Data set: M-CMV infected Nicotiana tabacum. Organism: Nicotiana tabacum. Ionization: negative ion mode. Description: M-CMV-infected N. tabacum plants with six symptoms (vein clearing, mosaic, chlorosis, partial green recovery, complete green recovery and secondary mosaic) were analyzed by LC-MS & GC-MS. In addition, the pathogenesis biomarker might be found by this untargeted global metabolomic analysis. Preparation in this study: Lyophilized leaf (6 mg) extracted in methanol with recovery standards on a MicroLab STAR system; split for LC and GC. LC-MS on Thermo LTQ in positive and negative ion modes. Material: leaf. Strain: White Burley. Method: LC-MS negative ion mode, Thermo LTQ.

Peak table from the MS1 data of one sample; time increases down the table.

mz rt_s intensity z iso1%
525.6 344 1.2e4 1 30
318.6 344 5.1e6 1 18
317.8 344 1.9e6 - -
637.6 344 4.9e5 1 30
636.7 344 3.1e5 - -
316.8 344 2.2e5 - -
364.4 344 2.6e4 1 29
634.8 344 2.3e4 - -
650.5 344 2.0e4 1 44
764.6 344 1.6e4 1 73
955.1 344 1.5e4 1 51
722.5 344 1.3e4 1 59
711.0 344 1.2e4 1 44
363.4 344 9.7e3 - -
653.5 344 8.8e3 1 56
663.3 344 8.7e3 - -
416.4 344 8.7e3 - -
763.4 344 7.7e3 - -
836.0 344 7.2e3 1 82
635.7 345 8.5e4 - -
664.0 345 1.9e4 1 49
315.7 345 1.6e4 - -
763.9 345 1.2e4 - -
746.7 345 1.2e4 - -
633.6 345 6.6e3 - -
721.8 345 6.4e3 - -
452.5 345 1.1e4 1 35
777.5 345 1.0e4 - -
599.4 345 8.7e3 1 46
831.1 345 6.9e3 - -
580.3 345 5.4e3 - -
594.1 346 1.3e4 1 43
923.7 346 7.3e3 - -
745.6 346 2.0e4 - -
186.1 346 2.0e4 - -
352.4 346 5.2e3 - -
854.0 346 5.1e3 - -
283.4 347 1.9e6 1 16
567.1 347 6.8e4 - -
329.2 347 1.1e4 - -
615.3 347 6.4e3 1 55
687.0 347 6.1e3 - -
628.7 347 5.9e3 - -
629.3 347 1.1e4 1 52
731.7 347 8.7e3 - -
667.6 347 8.1e3 1 42
729.5 347 7.9e3 - -
923.3 347 5.5e3 - -
106.9 347 5.4e3 - -
446.5 348 3.3e4 1 41
350.6 348 9.4e3 - -
394.8 348 8.4e3 - -
277.4 348 7.4e3 - -
666.7 348 6.8e3 - -
519.6 348 9.0e3 - -
428.7 348 8.4e3 - -
679.4 348 7.9e3 - -
855.6 348 7.6e3 1 60
395.1 348 7.2e3 - -
653.4 349 9.0e3 1 45
423.5 349 7.2e3 1 38
345.4 349 4.5e5 1 26
659.5 349 5.2e4 - -
227.2 349 4.4e4 1 16
90.9 349 2.7e4 - -
301.0 349 2.5e4 1 23
661.5 349 2.1e4 1 44
135.0 349 1.8e4 - -
658.7 349 6.0e3 - -
660.8 350 2.4e4 - -
309.4 350 1.3e4 1 35
646.8 350 8.9e3 - -
356.6 350 7.4e3 - -
847.6 350 5.7e3 - -
717.7 350 2.2e4 - -
385.0 350 1.6e4 - -
712.6 350 1.0e4 1 48
644.8 350 7.8e3 - -
352.8 350 6.7e3 - -
375.3 350 5.5e3 - -
445.5 350 9.6e4 - -
429.0 350 3.1e4 1 17
311.5 350 1.9e4 1 29
873.6 350 1.9e4 - -
173.0 350 1.7e4 - -
875.7 350 6.9e3 - -
751.5 350 5.0e3 - -
403.5 351 3.9e4 1 36
517.6 351 3.5e4 - -
347.4 351 3.4e4 - -
759.7 351 3.3e4 1 62
417.5 351 8.4e3 - -
401.0 351 3.2e4 1 27
789.5 351 2.9e4 1 71
357.2 351 2.5e4 1 20
400.4 351 1.6e4 - -
397.0 351 6.9e3 - -
873.1 351 6.1e3 - -
475.5 351 5.4e3 - -
869.6 352 6.1e3 - -
762.7 352 5.6e3 - -
334.6 353 7.4e3 1 26
373.6 353 5.7e3 - -
183.2 354 6.1e3 - -
779.6 354 5.8e3 1 52
570.1 355 1.1e4 1 54
556.2 355 8.6e3 1 25
480.5 355 1.4e5 1 35
831.7 355 2.7e4 - -
843.7 355 2.1e4 1 68
541.7 355 1.6e4 1 42
845.8 355 1.5e4 - -
395.5 355 5.0e3 - -
396.9 356 2.1e4 1 20
353.1 356 1.1e4 - -
513.5 356 8.3e3 1 39
297.4 356 7.6e3 - -
736.6 356 5.6e3 - -
737.7 356 5.0e3 1 70
872.3 357 1.2e4 - -
721.6 357 8.5e3 1 45
832.8 358 2.8e4 - -
886.2 358 1.6e4 - -
671.6 358 9.7e3 1 67
818.9 358 7.6e3 - -
870.3 358 6.3e3 - -
599.4 358 4.4e4 1 37
527.5 358 1.1e4 1 32
383.5 358 5.9e3 - -
396.8 360 1.2e4 1 28
405.5 360 8.6e3 - -
279.4 360 2.0e4 - -
874.7 360 1.3e4 - -
396.4 360 8.9e3 - -
747.3 360 2.3e4 1 48
397.2 360 1.5e4 1 22
353.1 360 1.5e4 1 16
837.6 361 1.3e5 1 46
887.2 361 7.9e3 - -
654.8 361 5.3e3 - -
778.5 361 5.3e3 - -
719.6 362 3.5e4 1 42
907.4 362 2.5e4 1 46
718.7 362 1.7e4 - -
350.7 363 1.4e4 1 21
693.5 364 1.3e4 1 43
741.6 364 1.1e5 1 43
885.7 365 7.9e3 - -
185.1 365 1.5e4 - -
831.1 365 8.7e3 - -
699.6 366 1.0e4 1 46
311.4 367 3.3e4 1 26
409.5 367 5.6e3 1 44
820.7 367 5.2e3 - -
373.0 368 6.8e4 - -
329.1 368 5.2e4 1 17
161.0 368 1.9e4 - -
773.7 368 5.9e3 - -
372.4 368 1.6e4 - -
815.7 369 5.7e5 1 49
559.6 369 3.4e4 1 56
518.6 369 1.5e4 - -
793.7 369 1.1e5 1 45
184.1 370 1.7e4 - -
830.8 370 5.3e3 - -
937.5 370 1.3e4 1 62
680.8 371 5.5e3 - -
280.4 371 7.5e3 - -
860.2 372 1.1e5 1 45
885.9 372 6.1e3 - -
859.5 373 4.3e4 - -
658.5 373 1.9e4 - -
787.7 373 1.3e4 1 57
167.1 373 7.0e3 - -
348.4 373 6.6e3 - -
372.9 373 8.6e5 1 15
255.3 373 6.8e5 1 18
329.0 373 5.3e5 1 19
90.9 373 1.9e5 - -
134.9 373 1.7e5 1 6
659.2 373 1.5e5 1 38
371.6 373 3.1e4 - -
166.1 373 1.0e4 - -
370.7 373 9.4e3 - -
774.8 373 8.1e3 1 72
675.1 373 7.2e3 - -
746.8 373 6.6e3 - -
643.2 373 6.4e3 - -
390.2 373 5.3e3 - -
372.3 374 2.2e5 - -
747.6 374 1.3e4 1 40
328.4 374 6.2e4 - -
913.4 374 1.6e4 1 62
841.7 374 1.1e4 1 63
745.6 374 5.5e3 - -
846.3 375 7.0e4 1 52
845.6 375 1.2e4 - -
159.1 376 8.6e3 - -
144.9 376 2.6e4 - -
133.0 377 6.1e3 - -
